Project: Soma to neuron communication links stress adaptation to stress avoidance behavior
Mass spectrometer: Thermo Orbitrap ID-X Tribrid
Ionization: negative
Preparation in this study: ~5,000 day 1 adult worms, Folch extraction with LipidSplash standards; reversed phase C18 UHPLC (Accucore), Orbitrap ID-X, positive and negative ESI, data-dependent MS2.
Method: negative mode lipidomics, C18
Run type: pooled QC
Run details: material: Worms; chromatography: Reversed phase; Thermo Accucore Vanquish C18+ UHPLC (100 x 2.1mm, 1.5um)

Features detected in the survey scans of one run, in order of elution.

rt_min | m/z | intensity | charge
14.97 | 849.6489 | 9.1e4 | -
14.97 | 695.5033 | 6.9e4 | -
14.97 | 462.2423 | 5.8e4 | -
14.97 | 432.9532 | 5.0e4 | -
14.97 | 399.3113 | 4.3e4 | -
15.00 | 816.5749 | 2.1e5 | 1
15.00 | 808.5464 | 1.8e5 | -
15.00 | 301.2019 | 1.1e5 | -
15.00 | 509.2601 | 4.9e4 | -
15.02 | 649.5034 | 6.2e4 | -
15.02 | 321.1916 | 4.9e4 | -
15.02 | 455.3010 | 4.6e4 | -
15.05 | 672.5780 | 2.6e5 | 1
15.05 | 850.5568 | 1.8e5 | 1
15.05 | 612.5565 | 1.6e5 | 1
15.05 | 476.2578 | 5.4e4 | -
15.07 | 834.5600 | 7.2e4 | -
15.07 | 611.4890 | 6.3e4 | -
15.07 | 353.3060 | 5.0e4 | -
15.07 | 281.1029 | 4.8e4 | -
15.07 | 589.2863 | 4.4e4 | -
15.07 | 483.3324 | 4.3e4 | -
15.10 | 899.6457 | 1.5e5 | 1
15.10 | 305.1604 | 1.4e5 | -
15.10 | 415.1604 | 4.3e4 | -
15.12 | 776.5590 | 8.5e4 | -
15.12 | 782.5309 | 7.3e4 | -
15.12 | 771.5741 | 6.1e4 | -
15.15 | 843.6919 | 1.5e5 | -
15.15 | 851.6716 | 1.3e5 | -
15.15 | 745.5385 | 9.0e4 | -
15.15 | 395.3891 | 6.8e4 | -
15.17 | 832.5468 | 2.9e5 | 1
15.17 | 896.6376 | 9.0e4 | -
15.17 | 842.5901 | 6.9e4 | -
15.17 | 485.2752 | 4.5e4 | -
15.20 | 815.5702 | 1.5e5 | -
15.20 | 822.5620 | 1.2e5 | -
15.20 | 801.6453 | 8.2e4 | -
15.20 | 367.2486 | 5.7e4 | -
15.20 | 448.2266 | 5.0e4 | -
15.23 | 780.5541 | 2.3e5 | -
15.23 | 691.5645 | 2.2e5 | 1
15.23 | 637.5046 | 2.2e5 | 1
15.23 | 681.5669 | 1.9e5 | -
15.23 | 325.1655 | 1.2e5 | -
15.23 | 802.5963 | 7.1e4 | -
15.23 | 425.2905 | 5.9e4 | -
15.23 | 289.9982 | 5.1e4 | -
15.25 | 815.5435 | 1.3e5 | -
15.25 | 677.5302 | 8.5e4 | -
15.25 | 577.3230 | 5.5e4 | -
15.25 | 325.3111 | 5.4e4 | -
15.28 | 764.5590 | 3.2e5 | 1
15.28 | 814.5959 | 1.9e5 | 1
15.28 | 341.2329 | 1.5e5 | -
15.28 | 850.6292 | 9.7e4 | -
15.28 | 591.3386 | 7.9e4 | -
15.28 | 559.3122 | 7.1e4 | -
15.28 | 561.3278 | 6.2e4 | -
15.28 | 353.1966 | 6.2e4 | -
15.28 | 823.6098 | 5.4e4 | -
15.28 | 563.3070 | 4.6e4 | -
15.30 | 770.6130 | 3.7e5 | 1
15.30 | 929.6563 | 3.1e5 | 1
15.30 | 820.6063 | 2.2e5 | 1
15.30 | 838.5569 | 2.2e5 | 1
15.30 | 290.1325 | 7.3e4 | -
15.30 | 397.2956 | 6.5e4 | -
15.30 | 383.3164 | 6.1e4 | -
15.30 | 589.3592 | 5.2e4 | -
15.30 | 513.3066 | 4.7e4 | -
15.30 | 427.3426 | 4.7e4 | -
15.30 | 474.2424 | 4.5e4 | -
15.30 | 471.3326 | 4.4e4 | -
15.33 | 833.6100 | 1.5e5 | -
15.33 | 383.2072 | 7.9e4 | -
15.33 | 499.2909 | 5.6e4 | -
15.33 | 507.2808 | 5.2e4 | -
15.33 | 469.2441 | 5.0e4 | -
15.33 | 457.3169 | 4.9e4 | -
15.35 | 812.5418 | 1.8e5 | 1
15.35 | 908.6374 | 1.6e5 | 1
15.35 | 465.2338 | 7.0e4 | -
15.35 | 455.2648 | 6.8e4 | -
15.35 | 573.3278 | 5.5e4 | -
15.35 | 420.2318 | 4.6e4 | -
15.35 | 551.2706 | 4.5e4 | -
15.35 | 455.3011 | 4.4e4 | -
15.35 | 331.2125 | 4.3e4 | -
15.38 | 713.5358 | 3.6e5 | -
15.38 | 887.6818 | 2.5e5 | 1
15.38 | 859.6503 | 1.3e5 | -
15.38 | 535.3121 | 6.7e4 | -
15.38 | 435.2595 | 6.6e4 | -
15.38 | 341.1237 | 5.7e4 | -
15.38 | 483.3323 | 4.3e4 | -
15.40 | 928.6254 | 1.3e5 | 1
15.40 | 524.5125 | 9.2e4 | -
15.40 | 467.3739 | 5.8e4 | -
15.40 | 499.2545 | 5.1e4 | -
15.40 | 507.2444 | 5.0e4 | -
15.43 | 624.5568 | 2.5e5 | 1
15.43 | 772.5859 | 1.1e5 | -
15.43 | 515.3224 | 6.2e4 | -
15.43 | 305.1240 | 5.5e4 | -
15.43 | 437.2389 | 4.9e4 | -
15.43 | 280.2362 | 4.9e4 | -
15.43 | 274.1012 | 4.7e4 | -
15.43 | 471.2960 | 4.6e4 | -
15.43 | 476.2578 | 4.4e4 | -
15.45 | 768.5541 | 3.6e5 | 1
15.45 | 738.5433 | 1.4e5 | -
15.45 | 335.1710 | 7.7e4 | -
15.45 | 346.1585 | 6.1e4 | -
15.45 | 519.3172 | 5.2e4 | -
15.45 | 447.1869 | 4.4e4 | -
15.48 | 773.6168 | 1.5e5 | -
15.48 | 487.2545 | 1.0e5 | -
15.48 | 789.5392 | 9.7e4 | -
15.48 | 371.2799 | 9.5e4 | -
15.48 | 1485.1094 | 7.0e4 | -
15.48 | 349.1864 | 5.3e4 | -
15.48 | 559.3484 | 5.2e4 | -
15.48 | 543.2808 | 4.9e4 | -
15.48 | 466.3100 | 4.3e4 | -
15.48 | 302.1690 | 4.3e4 | -
15.50 | 830.5906 | 2.2e5 | 1
15.50 | 612.5569 | 1.8e5 | -
15.50 | 726.5779 | 9.0e4 | -
15.50 | 890.5488 | 8.4e4 | -
15.50 | 814.5960 | 6.2e4 | -
15.50 | 459.2959 | 5.0e4 | -
15.50 | 405.2490 | 4.7e4 | -
15.50 | 402.2211 | 4.4e4 | -
15.53 | 865.6359 | 1.7e5 | -
15.53 | 838.6170 | 1.2e5 | -
15.53 | 719.3139 | 6.9e4 | -
15.53 | 411.2383 | 4.4e4 | -
15.56 | 770.5307 | 1.3e5 | -
15.56 | 944.6638 | 1.2e5 | -
15.56 | 575.3434 | 6.2e4 | -
15.56 | 551.3071 | 4.5e4 | -
15.61 | 818.6272 | 1.3e5 | 1
15.61 | 898.6529 | 7.6e4 | -
15.61 | 864.5726 | 7.3e4 | -
15.61 | 896.6375 | 7.0e4 | -
15.61 | 798.5997 | 5.3e4 | -
15.61 | 842.6266 | 4.8e4 | -
15.63 | 729.5880 | 3.0e5 | 1
15.63 | 954.6402 | 1.4e5 | 1
15.63 | 784.5474 | 7.3e4 | -
15.63 | 875.6470 | 4.4e4 | -
15.66 | 766.5753 | 4.0e5 | 1
15.66 | 772.5851 | 1.6e5 | 1
15.66 | 675.5198 | 1.1e5 | -
15.66 | 365.2671 | 8.8e4 | -
15.66 | 827.5894 | 8.5e4 | -
15.66 | 928.6247 | 6.6e4 | -
15.68 | 625.5046 | 3.0e5 | 1
15.71 | 571.4941 | 3.6e5 | -
15.71 | 313.0783 | 3.4e5 | -
15.71 | 297.0470 | 1.5e5 | -
15.71 | 716.5099 | 1.2e5 | -
15.71 | 856.6427 | 1.1e5 | -
15.71 | 910.6526 | 1.1e5 | -
15.73 | 802.5955 | 3.5e5 | 1
15.73 | 800.5799 | 2.8e5 | -
15.73 | 714.3006 | 2.4e5 | -
15.73 | 800.3600 | 1.7e5 | 1
15.73 | 624.5570 | 1.7e5 | 1
15.76 | 656.5838 | 2.3e5 | -
15.76 | 819.6590 | 1.8e5 | 1
15.76 | 838.3058 | 1.6e5 | -
15.76 | 776.5586 | 1.4e5 | -
15.76 | 791.5553 | 1.1e5 | -
15.76 | 477.3922 | 8.0e4 | -
15.78 | 830.5902 | 7.3e4 | -
15.81 | 301.2171 | 6.0e4 | -
15.81 | 453.3582 | 4.5e4 | -
15.81 | 270.2517 | 4.4e4 | -
15.83 | 1490.1149 | 3.0e5 | 1
15.83 | 1460.1033 | 2.2e5 | -
15.83 | 630.5232 | 1.2e5 | -
15.83 | 1444.1104 | 1.1e5 | 1
15.83 | 413.2540 | 8.3e4 | -
15.83 | 409.4048 | 5.9e4 | -
15.83 | 1483.1286 | 5.3e4 | -
15.86 | 796.5461 | 2.2e5 | 1
15.86 | 1498.1211 | 9.8e4 | -
15.86 | 754.5294 | 9.1e4 | -
15.86 | 1470.1224 | 6.6e4 | -
15.86 | 257.2120 | 4.7e4 | -
15.86 | 503.2128 | 4.5e4 | -
15.86 | 437.2024 | 4.3e4 | -
15.88 | 834.5626 | 2.5e5 | 1
15.88 | 537.4884 | 5.9e4 | -
15.88 | 485.2753 | 5.4e4 | -
15.88 | 545.3326 | 4.8e4 | -
15.88 | 477.3064 | 4.6e4 | -
